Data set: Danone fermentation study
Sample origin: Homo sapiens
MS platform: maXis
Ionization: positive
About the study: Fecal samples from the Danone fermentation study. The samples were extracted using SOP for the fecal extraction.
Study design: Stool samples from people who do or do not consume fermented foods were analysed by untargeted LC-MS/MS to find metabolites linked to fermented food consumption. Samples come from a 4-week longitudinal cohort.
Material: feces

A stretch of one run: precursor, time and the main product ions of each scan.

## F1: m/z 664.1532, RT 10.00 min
99.080/560
117.089/999
175.130/688
186.125/743
215.144/490
233.174/631
244.166/482
247.830/674
267.178/537
302.205/444
305.869/554
306.209/501
389.254/693
409.268/667
409.770/399
438.288/753
447.293/960
467.310/671
505.331/733
525.351/446
563.373/619
621.419/808

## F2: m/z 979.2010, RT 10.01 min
87.042/244
115.075/196
117.089/287
157.122/185
175.133/201
186.120/178
215.147/242
233.174/152
244.166/244
273.191/348
302.206/166
331.225/168
447.302/210
563.382/243
679.462/230
795.543/156
853.584/201
974.667/456
975.165/999
975.674/714
976.172/420
976.671/208

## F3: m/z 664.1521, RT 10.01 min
81.030/687
99.080/477
117.090/949
157.122/571
175.132/612
186.122/667
247.830/837
267.178/530
273.183/470
325.220/426
380.246/411
389.249/767
409.267/729
438.288/695
447.295/999
467.310/717
467.810/479
496.333/497
505.335/979
525.350/447
563.376/638
621.418/628

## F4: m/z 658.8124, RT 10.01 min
99.078/534
117.090/539
175.132/705
186.124/801
233.173/480
244.167/623
247.829/522
248.167/710
267.181/885
302.212/485
331.218/485
380.245/584
409.265/537
409.772/497
438.289/999
447.293/784
467.310/920
496.330/715
505.336/865
525.345/509
563.377/529
621.421/522

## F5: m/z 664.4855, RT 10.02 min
81.029/694
99.078/672
117.091/906
175.131/748
186.124/622
215.143/686
244.167/615
247.831/927
267.176/910
273.186/520
302.210/556
305.870/654
325.219/599
389.253/668
409.267/845
438.287/548
447.292/883
467.307/598
496.333/492
505.333/668
563.374/609
621.417/999

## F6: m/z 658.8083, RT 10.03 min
81.030/522
99.079/712
117.089/843
175.130/524
186.123/450
215.145/506
233.174/536
244.167/475
247.831/884
267.176/511
273.189/522
389.249/911
409.268/551
438.286/902
447.290/999
467.306/759
496.332/459
505.333/481
525.352/475
554.368/400
563.380/425
621.423/457

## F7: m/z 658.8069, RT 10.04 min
81.029/423
99.079/571
101.094/395
117.089/915
157.122/467
215.145/458
233.177/446
244.168/391
247.832/999
267.178/643
380.246/819
389.250/720
409.271/800
438.286/749
438.795/409
447.294/944
467.312/788
496.329/557
496.833/485
505.334/638
554.373/418
621.420/433

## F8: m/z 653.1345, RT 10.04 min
87.043/80
99.079/63
108.084/114
115.074/75
117.088/75
137.106/41
157.122/44
166.126/56
175.131/102
215.154/32
224.172/31
233.174/59
337.104/999
338.107/192
339.106/56
389.250/37
447.293/62
505.338/44
651.448/37

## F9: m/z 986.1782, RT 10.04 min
87.043/526
99.078/387
117.092/342
175.132/348
389.249/508
447.297/489
505.332/641
563.376/883
564.378/336
621.420/776
679.459/842
680.467/351
737.503/999
738.500/382
795.541/985
796.545/388
853.582/574
911.628/600
912.632/282
966.164/316
969.671/336
986.192/851

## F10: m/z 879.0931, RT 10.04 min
81.030/89
87.042/89
99.079/120
157.126/91
217.105/94
250.142/59
337.102/59
375.191/68
408.936/73
429.278/63
496.371/68
501.330/62
525.356/89
563.412/73
667.795/67
855.594/124
876.106/185
876.616/237
877.133/73
877.294/66
877.414/63
879.098/999

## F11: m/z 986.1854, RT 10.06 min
87.043/512
99.079/447
117.091/674
175.134/429
389.252/584
447.294/613
505.337/723
563.376/931
621.420/955
679.458/925
680.464/445
737.498/999
795.546/928
796.554/385
853.584/627
854.578/361
911.630/541
966.160/354
969.678/343
970.676/284
984.200/287
986.188/979

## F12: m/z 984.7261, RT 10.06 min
87.042/824
99.080/455
117.090/731
175.133/431
389.249/445
447.293/472
505.333/741
563.377/983
621.418/785
679.461/999
680.467/387
737.500/950
738.511/372
795.545/973
796.553/511
853.590/689
854.590/312
911.635/643
912.635/279
969.676/490
970.687/276
984.727/303

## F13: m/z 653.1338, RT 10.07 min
81.030/47
99.080/41
101.095/33
108.085/120
117.090/72
137.107/72
166.128/63
175.130/76
186.125/66
195.804/39
206.138/63
215.146/64
233.173/38
244.168/31
273.195/47
302.209/31
337.105/999
338.107/214
447.290/59
505.335/56
563.379/37

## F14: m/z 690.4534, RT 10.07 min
117.091/93
175.129/83
248.171/56
253.172/50
403.249/89
409.255/49
454.990/51
480.304/48
662.193/50
667.455/561
667.789/999
668.125/496
668.464/252
686.426/81
686.800/186
687.132/254
687.447/210
687.490/196
687.808/91
688.150/61
688.448/49
690.463/82

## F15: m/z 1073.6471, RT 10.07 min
937.245/33
988.211/45
988.655/67
988.735/31
989.024/39
989.180/73
989.562/39
989.686/999
989.848/39
990.189/800
990.306/39
990.607/45
990.692/488
991.190/276
991.524/31
991.704/118
992.199/47
1069.641/33

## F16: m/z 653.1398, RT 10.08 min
81.031/31
87.042/34
99.080/42
108.084/102
115.075/49
117.090/122
137.107/49
166.128/63
175.132/57
233.173/77
244.168/37
317.178/35
337.104/999
338.107/203
339.113/41
447.294/50
563.380/30

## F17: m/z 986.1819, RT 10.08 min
87.042/384
117.089/385
175.133/496
389.250/335
447.292/513
505.336/478
563.376/601
621.420/683
622.421/295
679.458/802
680.466/325
737.502/999
738.512/324
795.548/762
796.548/464
853.583/543
854.591/334
911.627/413
912.635/331
966.173/325
969.671/373
986.186/772

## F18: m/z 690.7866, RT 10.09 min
87.043/76
117.095/65
233.082/65
255.232/116
327.227/65
365.137/70
419.236/70
666.764/112
667.454/999
667.789/979
668.124/333
668.470/293
668.802/84
669.125/65
670.457/72
686.812/121
687.143/194
687.469/323
688.496/145
688.531/115
689.022/67
690.786/73

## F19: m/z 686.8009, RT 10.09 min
99.079/108
117.088/108
137.113/118
175.134/97
315.184/105
403.240/179
564.391/141
616.534/100
626.642/100
643.428/97
643.486/100
667.453/837
667.788/947
668.123/484
668.453/404
683.441/146
683.963/123
684.431/113
684.478/218
684.804/125
684.899/115
686.798/999

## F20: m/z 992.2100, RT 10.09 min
987.708/38
988.216/57
988.662/97
989.165/129
989.688/981
990.190/999
990.692/592

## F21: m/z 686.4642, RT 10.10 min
81.030/92
117.092/65
157.104/59
206.140/73
273.189/99
285.858/102
305.199/79
389.253/61
467.294/75
563.372/65
616.531/75
667.400/67
667.458/287
667.789/399
668.126/298
668.468/92
679.475/70
683.455/125
683.527/80
684.481/64
684.510/68
686.460/999

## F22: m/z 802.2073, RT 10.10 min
87.042/385
101.069/143
173.149/140
351.242/180
371.249/116
447.297/137
475.244/108
662.458/113
667.792/129
706.698/143
713.492/110
783.516/116
797.250/118
798.641/159
798.897/186
799.244/175
799.524/129
799.621/261
800.013/129
800.546/272
800.577/256
802.212/999

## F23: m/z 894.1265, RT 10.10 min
81.033/71
87.043/128
115.075/59
176.994/60
206.141/70
287.194/66
337.097/64
539.254/90
563.411/70
613.417/71
723.518/68
727.986/104
836.721/82
840.263/70
842.245/249
853.597/62
878.535/60
890.645/97
891.161/143
891.659/304
892.166/119
894.125/999

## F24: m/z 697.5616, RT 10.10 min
87.042/35
108.083/32
175.135/40
237.146/32
259.162/35
322.226/40
323.195/31
336.719/48
337.103/44
365.130/36
666.784/51
667.450/47
678.779/45
679.721/31
694.979/126
695.234/88
695.426/40
695.479/127
695.555/69
695.725/59
695.979/106
697.560/999

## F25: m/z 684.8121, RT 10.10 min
81.029/385
101.095/477
175.135/394
186.126/586
243.160/348
267.176/486
367.152/660
390.249/358
505.327/449
583.400/367
617.549/486
664.461/422
667.461/999
667.804/752
668.132/779
679.452/477
681.141/486
681.462/742
681.563/578
682.515/458
682.551/431
682.780/660

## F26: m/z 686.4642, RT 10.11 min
81.031/47
87.042/157
117.089/93
233.178/91
267.174/64
273.184/66
302.210/70
408.246/80
437.296/48
496.817/50
667.458/245
667.791/353
668.124/99
668.455/75
683.123/49
683.443/114
683.517/105
683.543/79
684.477/116
684.789/52
684.928/59
686.455/999

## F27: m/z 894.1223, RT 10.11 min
87.042/105
141.170/65
215.164/109
280.198/70
314.192/103
351.253/131
417.221/81
443.349/100
447.296/94
524.350/81
539.239/85
568.395/83
666.776/68
836.443/78
841.592/76
842.256/122
890.647/92
891.148/236
891.631/126
891.710/81
892.123/135
894.124/999

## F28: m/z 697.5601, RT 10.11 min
87.042/48
117.090/125
203.131/56
358.264/35
365.744/34
370.271/34
371.235/43
387.257/35
484.828/36
525.234/44
627.315/36
639.488/42
667.795/46
693.519/35
694.500/53
694.635/36
694.978/65
695.226/135
695.490/195
695.733/90
695.977/131
697.556/999

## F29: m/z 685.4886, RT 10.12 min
81.031/579
99.078/759
243.149/459
306.216/999
345.198/429
348.218/500
363.904/489
389.242/500
445.285/539
496.332/469
554.362/429
619.399/450
623.423/410
665.463/749
667.400/410
667.453/899
667.798/819
668.125/939
668.500/459
682.118/639
683.536/519

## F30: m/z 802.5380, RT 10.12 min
87.042/217
99.077/116
175.128/90
200.121/82
331.202/82
337.105/86
352.255/82
379.261/147
649.430/76
667.452/121
669.438/78
752.208/80
759.511/170
784.520/96
798.578/127
799.241/141
799.348/102
799.540/229
799.611/192
800.565/368
800.886/504
802.540/999

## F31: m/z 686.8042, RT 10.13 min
101.070/50
117.086/67
157.122/56
215.142/55
227.820/52
255.234/57
302.210/49
403.248/79
408.246/49
447.299/56
623.411/55
667.453/223
667.800/129
668.120/139
678.454/57
680.464/59
683.427/53
683.506/71
683.637/50
684.496/79
685.160/164
686.802/999

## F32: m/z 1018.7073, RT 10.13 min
115.072/48
283.151/46
561.365/45
679.447/56
737.518/63
754.497/39
797.545/43
853.586/45
988.689/80
989.686/190
990.187/289
990.698/60
991.210/43
995.189/46
1008.204/40
1015.030/46
1015.222/117
1015.350/48
1015.713/199
1016.226/99
1016.717/128
1018.707/999

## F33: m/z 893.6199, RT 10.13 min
87.042/103
157.123/115
205.077/57
302.699/57
447.313/61
452.291/61
539.238/86
540.252/78
621.419/73
667.468/69
723.514/66
732.883/60
795.569/57
841.589/70
841.918/94
842.263/66
884.581/66
889.696/100
890.619/72
891.146/203
891.640/203
893.618/999

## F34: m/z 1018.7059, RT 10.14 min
157.119/44
175.134/58
233.171/49
298.180/42
445.283/43
561.367/49
679.469/79
680.458/45
687.503/39
764.485/39
853.576/65
970.687/46
989.699/94
990.196/231
990.672/100
1014.753/42
1015.202/86
1015.714/153
1016.226/247
1016.526/44
1016.721/139
1018.710/999

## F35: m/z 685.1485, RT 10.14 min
115.077/533
117.091/502
157.123/674
185.115/404
186.122/466
215.144/453
247.826/496
337.105/472
375.260/343
389.259/484
401.931/368
408.244/361
429.293/361
437.775/386
447.309/410
467.314/361
621.412/582
667.454/999
667.795/410
679.463/349
680.149/533
683.445/656

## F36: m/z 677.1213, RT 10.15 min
87.046/34
175.133/66
197.110/38
226.950/37
247.156/39
247.832/46
267.177/34
305.869/45
337.107/470
338.106/67
365.135/999
366.137/175
367.148/38
466.303/32
631.408/59
673.449/53
673.495/43
674.781/45
675.452/66
675.526/40
675.551/37
677.120/204

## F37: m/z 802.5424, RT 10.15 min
81.031/83
81.068/97
87.041/118
175.131/120
345.228/90
401.490/70
490.328/92
553.335/101
639.485/92
666.470/81
759.512/72
763.011/83
783.880/103
784.212/81
787.204/109
799.229/142
799.557/210
799.612/202
800.556/388
800.884/296
801.034/109
802.531/999

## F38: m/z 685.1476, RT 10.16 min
81.029/861
87.040/492
117.089/999
186.130/420
244.164/449
313.209/398
325.207/420
367.144/514
389.255/441
409.265/420
447.293/623
466.302/412
496.334/485
505.329/412
563.371/434
620.415/434
679.478/441
680.465/709
681.478/651
683.528/485
683.569/398
685.152/963

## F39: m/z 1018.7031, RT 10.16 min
115.073/53
175.132/84
355.287/26
379.766/26
429.278/24
447.285/29
622.424/29
667.785/31
680.446/27
737.500/28
795.537/32
853.572/26
931.629/24
969.663/28
989.689/128
990.179/104
990.691/94
1015.231/100
1015.710/101
1016.229/141
1016.730/155
1018.709/999

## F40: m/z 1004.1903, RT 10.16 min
87.043/79
88.041/52
99.080/86
115.072/79
244.172/44
337.104/174
338.111/86
389.256/42
445.288/56
679.452/44
795.550/53
853.580/47
952.177/42
980.680/50
981.679/83
1000.808/42
1001.211/158
1001.309/57
1001.714/146
1002.220/166
1002.659/53
1004.186/999

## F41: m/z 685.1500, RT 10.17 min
87.040/399
101.095/547
117.090/999
157.121/574
175.131/946
229.148/388
248.164/563
389.251/425
408.265/590
447.292/489
496.331/377
503.313/500
505.327/611
564.383/414
667.448/329
667.796/383
679.459/712
681.530/319
682.563/372
682.625/388
683.501/324
685.146/802

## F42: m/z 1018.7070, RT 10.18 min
87.042/52
99.078/21
157.104/23
175.132/25
186.127/29
447.292/23
561.366/29
735.489/22
737.486/52
795.543/41
853.581/36
911.640/39
989.685/41
990.188/45
991.693/23
994.701/22
1015.208/36
1015.705/64
1016.221/123
1016.655/31
1016.727/137
1018.704/999

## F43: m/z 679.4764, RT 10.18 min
115.073/32
117.089/61
186.122/54
233.174/53
247.827/42
248.168/32
337.104/423
338.110/94
339.107/38
365.135/999
366.140/179
380.248/36
429.283/35
447.289/54
467.812/48
663.446/56
676.782/336
676.957/34
677.121/222
677.407/241
677.449/218
677.786/51

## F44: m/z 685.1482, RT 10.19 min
81.028/428
99.079/639
115.074/428
117.089/999
157.121/567
175.134/589
186.125/661
233.177/481
244.166/684
247.827/536
267.177/706
285.856/540
302.206/446
305.869/819
325.217/572
438.285/536
447.291/477
505.335/684
621.416/477
679.461/567
680.452/580
683.460/684

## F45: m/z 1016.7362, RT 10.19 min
175.137/184
273.207/162
387.234/184
447.290/256
505.340/262
563.371/225
619.410/162
621.411/328
677.466/178
679.458/312
737.510/434
739.274/153
795.535/209
796.553/197
853.584/428
911.613/225
912.628/159
990.193/162
994.690/259
1014.232/297
1015.219/815
1016.729/999

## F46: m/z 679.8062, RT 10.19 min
115.074/44
117.091/68
233.175/63
267.177/57
337.103/500
338.106/61
365.134/999
366.138/217
367.139/44
380.249/42
408.257/58
496.326/61
505.339/39
525.354/52
619.409/42
621.415/43
663.445/37
676.788/189
677.122/162
677.414/243
677.455/256
677.789/88

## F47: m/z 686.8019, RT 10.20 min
99.081/33
117.088/47
157.120/27
175.130/34
186.125/25
215.147/22
233.173/46
247.829/27
267.178/29
305.875/36
325.219/30
389.251/26
438.288/34
447.293/27
467.306/28
621.416/25
667.453/23
679.474/20
684.482/41
684.810/47
685.153/75
686.800/999

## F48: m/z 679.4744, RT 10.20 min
99.079/52
117.090/115
175.133/83
337.102/526
338.108/104
365.135/999
366.137/220
367.139/44
380.246/44
389.249/47
409.268/65
496.331/46
503.320/45
505.333/61
563.373/43
631.407/54
676.789/417
677.123/372
677.407/193
677.453/191
677.787/81
679.471/62

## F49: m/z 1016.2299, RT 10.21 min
81.030/194
87.043/174
175.132/237
215.140/179
447.296/127
487.318/133
505.334/154
563.370/122
564.374/165
679.461/199
795.544/269
796.541/108
853.571/149
854.595/158
911.623/314
969.656/113
989.679/192
990.186/129
1011.688/124
1013.271/118
1013.753/199
1016.218/999

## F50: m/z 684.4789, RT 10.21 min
87.041/458
99.078/480
117.091/999
175.133/749
186.124/714
233.175/365
247.829/410
248.162/426
267.182/634
273.187/445
302.205/532
305.871/445
325.218/388
366.140/605
387.233/365
447.291/608
496.833/500
505.336/672
563.377/528
621.426/701
679.461/775
684.479/749

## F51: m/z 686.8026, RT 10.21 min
87.042/22
99.080/30
117.089/36
186.123/38
233.175/30
244.166/22
267.176/34
305.875/38
389.248/29
409.268/33
438.292/28
447.295/23
467.310/25
496.327/26
505.339/31
621.411/26
679.469/26
680.467/24
684.466/25
684.812/42
685.149/58
686.802/999

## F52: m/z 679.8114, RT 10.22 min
81.030/73
87.043/95
99.078/47
117.090/49
175.134/65
244.166/53
267.180/46
337.104/466
338.109/142
365.137/999
366.140/237
367.139/66
467.310/62
496.329/57
505.329/78
563.379/69
621.415/61
676.788/264
677.121/270
677.405/159
677.462/312
677.791/132

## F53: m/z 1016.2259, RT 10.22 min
87.042/205
99.078/203
117.091/229
175.135/153
371.244/109
447.293/214
563.372/161
619.410/112
621.415/250
679.460/138
737.509/300
795.550/237
854.595/138
911.633/247
912.629/110
969.680/114
994.666/156
995.184/229
1012.734/127
1013.743/122
1014.267/127
1016.233/999

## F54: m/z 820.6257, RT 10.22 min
256.028/37
273.185/48
337.098/44
402.270/50
413.378/41
432.102/38
539.343/38
545.452/39
685.145/38
749.545/52
786.576/44
802.201/48
816.073/58
816.561/155
817.027/77
817.573/79
817.660/53
818.072/68
818.220/53
818.526/45
818.680/64
820.625/999

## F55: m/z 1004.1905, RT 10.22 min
87.044/128
117.092/117
157.124/93
175.133/88
206.140/76
233.175/108
302.205/73
337.106/287
338.111/125
533.326/75
621.427/92
677.434/95
737.501/88
969.663/72
980.711/70
981.171/82
982.184/77
1001.218/169
1001.716/231
1002.222/172
1002.674/83
1004.188/999

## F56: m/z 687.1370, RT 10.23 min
99.079/28
117.090/37
186.122/21
215.144/40
247.831/20
267.177/25
273.188/20
325.218/37
389.251/31
409.270/23
467.311/21
496.328/23
505.337/27
563.376/31
621.416/25
679.458/30
684.470/19
684.803/28
685.149/44
685.436/102
685.485/67
687.136/999

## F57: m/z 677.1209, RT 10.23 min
81.030/86
87.043/74
99.080/87
101.096/73
157.124/69
244.164/81
295.855/63
337.102/630
338.107/103
365.135/999
366.136/201
380.243/60
389.251/58
409.263/69
447.297/67
496.335/75
496.840/73
505.332/105
583.901/89
675.459/67
675.492/73
677.122/334

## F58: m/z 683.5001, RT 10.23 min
87.043/349
117.089/999
157.122/460
186.124/325
215.145/354
233.171/310
305.869/543
338.109/408
351.226/312
365.136/474
366.139/712
380.247/410
389.252/394
438.291/342
447.290/642
467.311/437
496.329/490
505.338/537
563.377/391
621.416/469
679.459/644
680.468/562

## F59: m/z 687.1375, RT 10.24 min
81.030/25
99.080/23
117.090/35
157.121/23
186.124/42
215.145/21
233.175/20
244.164/23
247.830/28
267.177/24
305.873/21
306.209/22
363.915/19
389.253/23
409.267/23
438.294/23
467.311/22
505.334/24
679.464/35
685.150/57
685.438/125
687.139/999

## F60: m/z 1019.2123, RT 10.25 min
87.043/26
99.080/12
117.090/19
505.339/19
563.373/15
621.422/22
679.457/24
737.503/32
795.537/19
853.584/22
854.595/11
911.611/20
970.673/12
994.677/21
995.174/18
1015.212/48
1015.714/44
1016.228/134
1016.735/129
1017.239/103
1017.692/292
1019.211/999
